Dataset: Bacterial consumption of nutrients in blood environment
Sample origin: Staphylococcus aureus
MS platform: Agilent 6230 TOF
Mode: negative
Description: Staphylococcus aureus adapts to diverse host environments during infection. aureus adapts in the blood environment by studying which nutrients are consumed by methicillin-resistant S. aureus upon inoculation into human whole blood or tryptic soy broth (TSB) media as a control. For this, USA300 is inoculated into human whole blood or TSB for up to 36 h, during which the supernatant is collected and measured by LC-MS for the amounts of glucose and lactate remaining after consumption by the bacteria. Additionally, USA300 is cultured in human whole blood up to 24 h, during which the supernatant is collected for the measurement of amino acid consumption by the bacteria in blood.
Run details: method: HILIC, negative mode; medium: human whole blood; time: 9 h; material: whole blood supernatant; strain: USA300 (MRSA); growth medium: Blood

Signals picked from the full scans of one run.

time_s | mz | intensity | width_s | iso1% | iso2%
1375 | 360.884 | 6.8e3 | 18 | - | -
1375 | 276.927 | 6.8e3 | 12 | - | -
1375 | 258.924 | 6.2e3 | 10 | - | -
1378 | 212.958 | 1.5e4 | 181 | - | -
1378 | 466.877 | 7.3e3 | 12 | - | -
1378 | 456.871 | 6.3e3 | 5 | - | -
1379 | 281.940 | 9.7e3 | 57 | - | -
1379 | 436.879 | 8.2e3 | 16 | - | -
1379 | 470.869 | 7.0e3 | 44 | - | -
1379 | 422.856 | 6.2e3 | 18 | - | -
1379 | 508.849 | 6.0e3 | 33 | - | -
1380 | 211.961 | 9.8e3 | 7 | - | -
1380 | 498.842 | 6.0e3 | 21 | - | -
1381 | 290.937 | 1.1e4 | 53 | - | -
1381 | 354.927 | 9.0e3 | 14 | - | -
1382 | 289.942 | 8.8e3 | 14 | - | -
1382 | 452.858 | 7.0e3 | 34 | - | -
1383 | 474.882 | 7.7e3 | 13 | - | -
1383 | 175.967 | 7.2e3 | 6 | - | -
1383 | 482.859 | 6.3e3 | 34 | - | -
1384 | 111.861 | 1.3e4 | 10 | - | -
1384 | 440.883 | 8.9e3 | 11 | - | -
1386 | 209.969 | 1.8e4 | 28 | - | -
1386 | 318.930 | 6.6e3 | 35 | - | -
1386 | 116.955 | 6.5e3 | 31 | - | -
1386 | 434.870 | 6.4e3 | 55 | - | -
1387 | 506.862 | 7.5e3 | 10 | - | -
1388 | 289.937 | 8.3e3 | 4 | - | -
1388 | 252.935 | 7.0e3 | 4 | - | -
1389 | 209.954 | 1.9e4 | 18 | - | -
1389 | 211.954 | 1.0e4 | 22 | - | -
1389 | 530.829 | 7.6e3 | 51 | - | -
1390 | 258.920 | 7.5e3 | 11 | - | -
1390 | 396.910 | 7.0e3 | 68 | - | -
1390 | 173.956 | 5.9e3 | 120 | - | -
1392 | 281.005 | 1.1e4 | 17 | - | -
1392 | 284.948 | 6.9e3 | 34 | - | -
1392 | 338.901 | 6.6e3 | 46 | - | -
1392 | 335.925 | 6.0e3 | 7 | - | -
1392 | 360.891 | 5.9e3 | 12 | - | -
1393 | 128.975 | 1.5e4 | 36 | - | -
1393 | 294.923 | 8.2e3 | 15 | - | -
1393 | 374.907 | 7.9e3 | 134 | - | -
1393 | 236.947 | 7.1e3 | 12 | - | -
1393 | 484.871 | 7.0e3 | 82 | - | -
1393 | 454.854 | 6.6e3 | 6 | - | -
1394 | 490.873 | 8.0e3 | 56 | - | -
1394 | 500.853 | 7.0e3 | 47 | - | -
1394 | 231.955 | 6.1e3 | 56 | - | -
1394 | 268.973 | 5.9e3 | 24 | - | -
1395 | 211.961 | 1.1e4 | 12 | - | -
1396 | 209.933 | 1.9e4 | 28 | - | -
1396 | 212.955 | 1.4e4 | 27 | - | -
1396 | 438.882 | 9.9e3 | 12 | - | -
1396 | 522.830 | 8.9e3 | 25 | - | -
1397 | 360.885 | 7.0e3 | 5 | - | -
1398 | 474.880 | 7.7e3 | 13 | - | -
1399 | 289.940 | 1.0e4 | 34 | - | -
1399 | 312.907 | 8.2e3 | 53 | - | -
1399 | 284.943 | 7.3e3 | 23 | - | -
1400 | 354.922 | 8.1e3 | 15 | - | -
1400 | 446.877 | 7.1e3 | 58 | - | -
1401 | 506.871 | 9.1e3 | 14 | - | -
1401 | 195.940 | 6.6e3 | 16 | - | -
1402 | 294.947 | 7.7e3 | 23 | - | -
1402 | 486.862 | 6.6e3 | 10 | - | -
1403 | 211.957 | 1.0e4 | 15 | - | -
1404 | 258.925 | 7.7e3 | 17 | - | -
1404 | 424.893 | 7.1e3 | 12 | - | -
1405 | 116.949 | 6.1e3 | 6 | - | -
1406 | 276.924 | 8.5e3 | 64 | - | -
1407 | 281.943 | 9.2e3 | 7 | - | -
1408 | 362.884 | 1.7e4 | 55 | - | -
1408 | 283.003 | 8.6e3 | 116 | - | -
1409 | 111.864 | 1.1e4 | 12 | - | -
1410 | 281.005 | 1.0e4 | 11 | - | -
1410 | 414.890 | 8.4e3 | 17 | - | -
1410 | 436.876 | 7.9e3 | 17 | - | -
1411 | 196.949 | 9.3e3 | 19 | - | -
1411 | 489.883 | 6.8e3 | 10 | - | -
1412 | 360.886 | 7.7e3 | 22 | - | -
1412 | 452.856 | 7.2e3 | 7 | - | -
1413 | 236.950 | 8.0e3 | 15 | - | -
1413 | 354.918 | 7.6e3 | 8 | - | -
1413 | 448.857 | 5.9e3 | 15 | - | -
1414 | 544.837 | 6.6e3 | 106 | - | -
1414 | 338.899 | 6.3e3 | 18 | - | -
1414 | 246.940 | 5.9e3 | 45 | - | -
1415 | 155.004 | 2.8e4 | 6 | - | -
1415 | 209.954 | 1.8e4 | 10 | - | -
1416 | 290.935 | 1.1e4 | 33 | - | -
1416 | 294.944 | 8.4e3 | 13 | - | -
1416 | 528.841 | 6.2e3 | 42 | - | -
1416 | 190.933 | 5.9e3 | 19 | - | -
1417 | 470.870 | 7.2e3 | 18 | - | -
1417 | 462.849 | 7.1e3 | 91 | - | -
1419 | 444.886 | 8.3e3 | 32 | - | -
1419 | 506.866 | 7.9e3 | 35 | - | -
1419 | 446.874 | 6.4e3 | 25 | - | -
1420 | 505.880 | 6.5e3 | 14 | - | -
1420 | 456.872 | 5.9e3 | 19 | - | -
1421 | 500.852 | 6.3e3 | 10 | - | -
1422 | 374.906 | 7.8e3 | 33 | - | -
1422 | 299.934 | 6.0e3 | 70 | - | -
1423 | 276.922 | 7.6e3 | 5 | - | -
1423 | 195.938 | 6.3e3 | 7 | - | -
1424 | 352.920 | 7.7e3 | 8 | - | -
1427 | 236.949 | 7.5e3 | 15 | - | -
1427 | 335.926 | 7.3e3 | 20 | - | -
1428 | 440.879 | 1.0e4 | 71 | - | -
1432 | 318.933 | 7.8e3 | 8 | - | -
